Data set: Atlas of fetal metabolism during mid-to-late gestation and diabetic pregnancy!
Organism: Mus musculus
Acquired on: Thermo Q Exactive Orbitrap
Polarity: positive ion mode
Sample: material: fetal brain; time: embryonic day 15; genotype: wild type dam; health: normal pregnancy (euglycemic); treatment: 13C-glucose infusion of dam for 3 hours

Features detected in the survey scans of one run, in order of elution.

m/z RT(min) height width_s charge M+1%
337.1586 5.90 3.9e4 31 - -
368.1648 5.90 3.8e4 12 - -
155.0420 5.90 3.7e4 25 - -
254.0682 5.90 3.5e4 12 - -
387.1409 5.95 1.7e5 19 - -
71.0689 5.95 1.7e5 28 - -
286.1744 5.95 1.4e5 37 - -
147.0433 5.95 1.2e5 19 - -
350.0997 5.95 1.1e5 22 - -
253.1146 5.95 1.1e5 25 - -
279.0995 5.95 9.6e4 19 - -
157.0965 5.95 9.2e4 50 - -
498.2781 5.95 8.9e4 28 - -
297.1429 5.95 7.5e4 19 - -
72.0722 5.95 6.7e4 28 - -
225.0859 5.95 6.1e4 25 - -
195.0870 5.95 4.9e4 74 - -
152.0701 5.95 4.9e4 25 - -
235.1462 5.95 4.5e4 25 - -
232.1299 5.95 4.3e4 16 - -
227.1378 5.95 3.6e4 25 - -
428.2038 5.95 3.4e4 25 - -
70.0719 5.95 2.0e4 16 - -
158.0917 6.01 1.5e5 22 - -
226.0438 6.01 1.0e5 22 - -
254.1223 6.01 9.3e4 25 - -
371.1109 6.01 9.1e4 22 - -
123.0438 6.01 7.1e4 19 - -
204.0621 6.01 6.7e4 19 - -
294.0600 6.01 4.7e4 22 - -
217.1173 6.01 3.5e4 22 - -
293.1328 6.01 2.5e4 13 - -
70.0591 6.01 2.4e4 22 - -
229.1537 6.06 1.4e5 25 - -
219.1328 6.06 7.7e4 43 - -
313.1504 6.06 6.2e4 19 - -
182.1075 6.06 4.7e4 19 - -
220.0361 6.06 3.0e4 16 - -
106.0861 6.06 3.0e4 167 - -
188.0343 6.11 1.5e5 19 - -
369.2110 6.11 4.1e4 38 - -
117.0762 6.16 2.2e5 15 - -
116.1012 6.16 1.0e5 31 - -
162.1566 6.16 7.9e4 25 - -
247.1278 6.16 6.5e4 22 - -
160.0780 6.21 1.3e5 28 - -
116.0963 6.21 1.1e5 18 - -
364.1149 6.21 1.1e5 25 - -
160.1177 6.21 8.7e4 22 - -
160.1880 6.21 6.4e4 19 - -
330.1672 6.21 5.5e4 59 - -
160.1095 6.27 2.2e5 19 - -
203.1382 6.27 1.9e5 25 - -
213.0626 6.27 1.4e5 19 - -
160.1857 6.27 1.3e5 22 - -
161.1297 6.27 1.0e5 25 - -
160.1235 6.27 8.5e4 22 - -
407.1087 6.27 6.4e4 22 - -
167.1535 6.27 4.6e4 25 - -
386.0967 6.27 4.1e4 15 - -
445.1627 6.27 3.8e4 69 - -
386.1936 6.27 3.7e4 22 - -
313.1740 6.32 6.2e4 144 - -
139.0172 6.32 5.6e4 128 - -
123.0400 6.32 5.4e4 116 - -
176.1038 6.32 5.2e4 16 - -
175.0820 6.32 5.0e4 22 - -
204.0859 6.32 4.5e4 35 - -
224.1118 6.32 4.5e4 19 - -
276.1427 6.32 4.4e4 22 - -
90.0915 6.32 4.2e4 62 - -
388.1368 6.32 4.1e4 19 - -
230.1124 6.32 4.0e4 22 - -
393.1666 6.32 3.9e4 38 - -
181.0071 6.32 3.7e4 19 - -
218.1014 6.32 3.6e4 32 - -
160.1256 6.37 2.1e5 22 - -
160.0795 6.37 1.5e5 16 - -
144.1012 6.37 9.0e4 25 - -
160.1204 6.37 6.8e4 22 - -
362.1191 6.37 5.2e4 16 - -
270.1183 6.37 4.3e4 22 - -
280.2620 6.37 3.7e4 41 - -
112.0755 6.37 3.7e4 31 - -
398.1281 6.37 2.9e4 16 - -
269.0382 6.42 1.5e5 19 - -
213.0148 6.42 4.8e4 16 - -
207.1582 6.42 2.7e4 60 - -
259.0912 6.48 1.0e5 19 - -
183.0425 6.48 1.0e5 28 - -
262.1273 6.48 8.6e4 19 - -
230.0414 6.48 5.2e4 19 - -
171.0889 6.48 4.3e4 32 - -
195.1217 6.48 4.2e4 38 - -
217.1060 6.48 4.2e4 44 - -
236.1489 6.48 4.2e4 19 - -
276.1542 6.48 2.9e4 22 - -
254.0682 6.48 2.9e4 16 - -
260.0727 6.48 2.5e4 19 - -
203.0735 6.53 1.8e5 29 - -
180.0859 6.53 8.4e4 28 - -
203.0517 6.53 7.2e4 16 - -
342.2005 6.53 6.1e4 22 - -
413.0954 6.53 5.9e4 16 - -
168.0758 6.53 5.7e4 19 - -
136.0612 6.53 4.8e4 54 - -
150.0753 6.53 4.8e4 38 - -
228.1067 6.53 4.0e4 38 - -
210.0600 6.53 4.0e4 22 - -
205.0804 6.53 3.7e4 29 - -
168.0680 6.53 3.6e4 35 - -
228.1219 6.53 3.6e4 41 - -
208.0443 6.53 3.4e4 19 - -
158.0805 6.53 3.2e4 54 - -
174.0389 6.53 3.2e4 13 - -
158.1532 6.53 3.0e4 35 - -
188.1275 6.53 2.9e4 35 - -
401.2454 6.53 2.5e4 35 - -
272.1329 6.53 1.8e4 25 - -
344.0871 6.58 1.9e5 25 1 14
192.0494 6.58 1.7e5 44 - -
204.0769 6.58 1.2e5 29 - -
225.0706 6.58 1.1e5 32 - -
248.1115 6.58 5.3e4 25 - -
330.1277 6.58 4.8e4 16 - -
164.0660 6.58 4.3e4 116 - -
533.1919 6.58 3.7e4 22 - -
190.0813 6.58 3.4e4 32 - -
100.0757 6.58 3.1e4 22 - -
360.1381 6.58 2.9e4 19 - -
209.0760 6.58 2.5e4 32 - -
104.0583 6.58 2.1e4 16 - -
191.1097 6.58 2.0e4 32 - -
118.0717 6.58 1.7e4 19 - -
104.0985 6.58 1.7e4 16 - -
241.1282 6.64 2.2e5 22 1 10
574.0919 6.64 1.2e5 25 1 27
332.0734 6.64 7.7e4 22 - -
440.2034 6.64 6.7e4 75 - -
350.0998 6.64 6.2e4 19 - -
288.1369 6.64 3.0e4 19 - -
487.2105 6.64 2.8e4 19 - -
366.1140 6.64 2.7e4 13 - -
224.0518 6.64 2.5e4 22 - -
596.0728 6.64 2.5e4 13 - -
189.1055 6.64 2.5e4 25 - -
200.1121 6.64 2.2e4 22 - -
192.0858 6.64 2.1e4 13 - -
190.1178 6.64 2.1e4 16 - -
244.1168 6.64 2.0e4 29 - -
173.0801 6.64 2.0e4 25 - -
118.1000 6.64 1.7e4 25 - -
193.0812 6.64 1.5e4 16 - -
164.0286 6.69 1.4e5 19 - -
204.0970 6.69 1.2e5 29 - -
212.1770 6.69 1.1e5 41 - -
244.0474 6.69 7.8e4 22 - -
252.1065 6.69 7.7e4 22 - -
277.0879 6.69 5.8e4 19 - -
209.0679 6.69 4.8e4 22 - -
372.0818 6.69 4.3e4 22 - -
423.1805 6.69 4.0e4 32 - -
255.1165 6.69 3.9e4 19 - -
253.1100 6.69 3.6e4 16 - -
401.1745 6.69 2.8e4 25 - -
178.0703 6.69 2.7e4 19 - -
288.0110 6.69 2.7e4 13 - -
374.1638 6.69 2.7e4 13 - -
283.1201 6.69 2.6e4 16 - -
327.0065 6.69 2.3e4 32 - -
142.0857 6.69 2.3e4 35 - -
265.0841 6.69 2.0e4 16 - -
179.0629 6.69 1.9e4 22 - -
274.1746 6.69 1.8e4 22 - -
380.1100 6.69 1.7e4 22 - -
212.0856 6.74 1.7e5 29 - -
193.0939 6.74 9.4e4 29 - -
219.0965 6.74 9.4e4 29 - -
211.0875 6.74 8.8e4 19 - -
314.0829 6.74 8.3e4 19 - -
212.0804 6.74 7.2e4 32 - -
363.1047 6.74 6.0e4 13 - -
266.0289 6.74 5.3e4 19 - -
396.1268 6.74 5.0e4 13 - -
212.0517 6.74 5.0e4 29 - -
212.0775 6.74 4.9e4 32 - -
155.0420 6.74 4.6e4 16 - -
292.1011 6.74 4.5e4 22 - -
245.1118 6.74 4.3e4 29 - -
422.1038 6.74 4.2e4 19 - -
385.0865 6.74 3.1e4 13 - -
254.1132 6.74 2.9e4 13 - -
187.1068 6.74 2.7e4 16 - -
304.0986 6.74 2.6e4 13 - -
221.0411 6.74 2.6e4 16 - -
345.1671 6.74 2.5e4 16 - -
429.1564 6.74 2.5e4 16 - -
265.1016 6.74 2.4e4 19 - -
207.1071 6.74 2.4e4 19 - -
733.5519 6.74 2.1e4 25 - -
212.0594 6.79 2.2e5 32 - -
212.0835 6.79 2.1e5 35 - -
120.0743 6.79 1.5e5 19 - -
212.1305 6.79 1.5e5 19 1 13
310.1114 6.79 1.4e5 25 1 22
205.1174 6.79 1.1e5 19 - -
384.1478 6.79 1.1e5 25 - -
198.0420 6.79 1.1e5 19 - -
503.2057 6.79 1.0e5 19 - -
312.1149 6.79 1.0e5 13 1 30
332.0935 6.79 9.9e4 16 - -
120.0583 6.79 9.4e4 22 - -
233.0619 6.79 8.5e4 16 1 20
380.1494 6.79 7.8e4 13 - -
274.0904 6.79 7.6e4 22 - -
176.1273 6.79 7.6e4 22 - -
174.0754 6.79 7.1e4 16 - -
429.1691 6.79 7.1e4 19 - -
212.1160 6.79 6.3e4 41 - -
176.0908 6.79 6.0e4 63 - -
232.0417 6.79 5.6e4 19 - -
181.0324 6.79 5.5e4 13 - -
260.1704 6.79 5.1e4 16 - -
411.1586 6.79 4.9e4 16 - -
146.1645 6.79 4.7e4 29 - -
213.0838 6.79 4.6e4 13 - -
236.0719 6.79 4.6e4 25 - -
102.0439 6.79 4.0e4 19 - -
308.0893 6.79 4.0e4 32 - -
216.0469 6.79 3.8e4 13 - -
311.1068 6.79 3.4e4 25 - -
173.0913 6.79 3.4e4 35 - -
432.2339 6.79 3.2e4 25 - -
220.0999 6.79 3.0e4 25 - -
301.1414 6.79 2.9e4 13 - -
758.5633 6.79 2.8e4 22 - -
327.1017 6.79 2.8e4 19 - -
230.0260 6.79 2.4e4 32 - -
358.1953 6.85 1.7e5 22 1 18
213.0933 6.85 1.4e5 35 - -
189.0861 6.85 1.1e5 22 - -
148.0597 6.85 1.1e5 22 - -
84.0447 6.85 7.6e4 19 - -
239.1224 6.85 7.3e4 16 - -
162.0753 6.85 7.2e4 19 - -
231.0964 6.85 6.2e4 25 - -
208.0629 6.85 5.4e4 22 - -
373.2060 6.85 4.8e4 16 - -
346.1226 6.85 3.9e4 16 - -
441.1527 6.85 3.8e4 19 - -
302.1331 6.85 3.5e4 16 - -
382.1981 6.85 3.5e4 35 - -
487.2769 6.85 3.4e4 16 - -
302.1426 6.85 3.4e4 13 - -
123.0549 6.85 3.0e4 35 - -
138.5990 6.85 2.7e4 16 - -
216.0855 6.85 2.7e4 32 - -
439.2080 6.85 2.3e4 13 - -
196.0629 6.85 2.0e4 13 - -
782.5641 6.85 1.8e4 29 - -
120.0526 6.90 2.2e5 19 1 14
360.1479 6.90 1.9e5 16 1 12
266.1217 6.90 1.5e5 16 - -
212.0116 6.90 1.4e5 16 - -
401.2122 6.90 1.2e5 19 - -
279.0461 6.90 9.9e4 13 - -
120.0568 6.90 9.8e4 22 - -
272.1420 6.90 8.2e4 13 - -
212.0743 6.90 5.6e4 35 - -
268.1286 6.90 4.7e4 13 - -
102.0659 6.90 4.0e4 16 - -
102.0276 6.90 2.3e4 16 - -
193.1326 6.90 2.0e4 29 - -
523.0451 6.95 1.3e5 24 - -
212.0144 6.95 6.3e4 31 - -
212.1108 6.95 6.0e4 25 - -
233.1120 6.95 5.9e4 19 - -
497.1022 6.95 5.4e4 13 - -
222.1428 6.95 3.2e4 13 - -
375.1964 6.95 3.2e4 13 - -
151.0959 6.95 2.1e4 29 - -
203.1016 6.95 1.9e4 13 - -
174.0865 7.01 1.8e5 19 - -
219.1329 7.01 1.5e5 16 - -
188.1021 7.01 1.3e5 16 - -
383.0846 7.01 1.3e5 22 - -
385.1517 7.01 1.2e5 9 - -
250.1490 7.01 1.1e5 13 - -
223.0802 7.01 9.5e4 19 - -
86.0603 7.01 9.1e4 37 - -
280.0904 7.06 1.5e5 16 - -
126.0019 7.11 2.2e5 21 - -
283.1086 7.11 2.0e5 15 - -
520.0850 7.11 1.7e5 12 - -
251.0772 7.11 1.6e5 12 - -
110.0070 7.11 1.4e5 15 - -
261.6034 7.11 1.4e5 12 - -
98.9832 7.11 1.3e5 15 - -
71.0726 7.11 5.9e4 15 - -
715.1242 7.16 2.0e5 18 - -
633.1496 7.16 1.6e5 12 - -
398.0310 7.16 1.5e5 24 - -
508.1368 7.16 1.3e5 18 - -
90.0640 7.16 9.6e4 27 - -
751.0900 7.16 9.5e4 15 - -
90.0457 7.20 1.5e5 33 - -
91.2857 7.20 1.3e5 45 - -
593.1196 7.20 1.2e5 12 - -
340.0824 7.20 1.1e5 15 - -
522.1168 7.30 1.9e5 21 - -
507.1186 7.30 1.9e5 18 - -
344.1657 7.30 1.1e5 30 - -
272.0895 7.35 2.2e5 18 - -
257.0900 7.35 1.8e5 15 - -
115.0498 7.35 1.6e5 18 - -
249.1544 7.35 1.1e5 33 - -
263.1909 7.40 1.4e5 15 - -
73.7898 7.40 1.2e5 15 - -
84.0444 7.46 1.8e5 12 - -
325.1521 7.46 1.2e5 24 - -
112.0225 7.46 1.2e5 24 - -
192.0490 7.46 7.3e4 21 - -
367.1480 7.51 9.1e4 12 - -
87.0555 7.51 8.6e4 36 - -
106.0860 7.51 6.1e4 36 - -
433.1030 7.56 1.8e5 21 - -
101.0709 7.56 1.6e5 24 - -
152.0924 7.56 1.4e5 15 - -
358.1621 7.60 1.8e5 18 - -
189.1222 7.60 9.6e4 15 - -
768.1169 7.60 5.1e4 12 - -
160.1073 7.65 2.1e5 18 - -
616.1698 7.70 1.6e5 12 - -
615.1715 7.70 1.4e5 12 - -
330.1408 7.70 1.0e5 12 - -
294.0932 7.70 7.5e4 18 - -
148.0414 7.75 1.9e5 24 - -
288.0733 7.75 1.7e5 24 - -
513.1365 7.75 1.6e5 15 - -
105.0676 7.75 1.5e5 21 - -
309.1275 7.75 1.3e5 18 - -
88.0669 7.80 2.2e5 24 - -
108.0839 7.80 1.9e5 18 - -
104.0850 7.80 1.6e5 12 - -
175.0706 7.80 9.7e4 33 - -
230.1390 7.80 7.7e4 178 - -
148.0550 7.85 1.9e5 24 - -
287.1351 7.85 1.8e5 21 - -
361.1810 7.85 1.4e5 21 - -
148.0474 7.85 1.3e5 18 - -
148.1070 7.85 1.2e5 27 - -
367.0664 7.85 1.1e5 24 - -
86.0955 7.85 1.1e5 18 - -
421.1092 7.85 9.8e4 24 - -
80.9730 7.85 9.1e4 24 - -
128.0701 7.85 6.6e4 33 - -
339.1062 7.90 2.2e5 21 - -
104.0803 7.90 1.8e5 15 - -
104.0994 7.90 1.4e5 24 - -
103.0582 7.90 1.3e5 24 - -
124.0866 7.90 1.1e5 213 - -
85.0479 7.90 7.8e4 27 - -
86.0513 7.90 7.6e4 24 - -
425.0415 7.90 7.1e4 24 - -
105.0623 7.90 6.3e4 15 - -
71.0708 7.90 6.0e4 24 - -
185.0473 7.95 2.2e5 36 - -
84.0446 7.95 2.1e5 24 - -
148.0119 7.95 1.7e5 24 - -
86.0959 7.95 1.5e5 18 - -
150.0463 7.95 1.5e5 21 - -
104.0617 7.95 1.3e5 15 - -
91.7835 7.95 1.2e5 18 - -
353.1064 7.95 1.2e5 24 - -
148.1087 7.95 1.1e5 24 - -
149.0428 7.95 9.4e4 24 - -
191.1632 7.95 8.7e4 55 - -
135.0661 7.95 6.4e4 30 - -
150.0176 7.95 6.0e4 24 - -
146.1645 7.95 4.7e4 30 - -
156.0411 8.00 1.4e5 24 - -
578.2238 8.00 1.2e5 15 - -
263.0532 8.00 1.2e5 52 - -
79.0215 8.00 1.1e5 483 - -
71.0727 8.00 1.1e5 21 - -
164.0910 8.05 9.7e4 18 - -
359.1195 8.05 5.7e4 22 - -
336.1385 8.10 1.8e5 18 - -
297.5868 8.10 1.3e5 15 - -
359.1464 8.10 8.2e4 18 - -
351.1086 8.10 6.7e4 12 - -
384.1125 8.10 6.1e4 21 - -
168.0430 8.15 2.1e5 22 - -
428.1768 8.15 1.9e5 18 - -
246.0783 8.15 1.7e5 28 - -
222.0281 8.15 1.7e5 33 - -
116.0341 8.15 1.5e5 15 - -
301.1256 8.15 1.4e5 15 - -
179.0652 8.15 7.4e4 15 - -
138.0576 8.15 6.0e4 12 - -
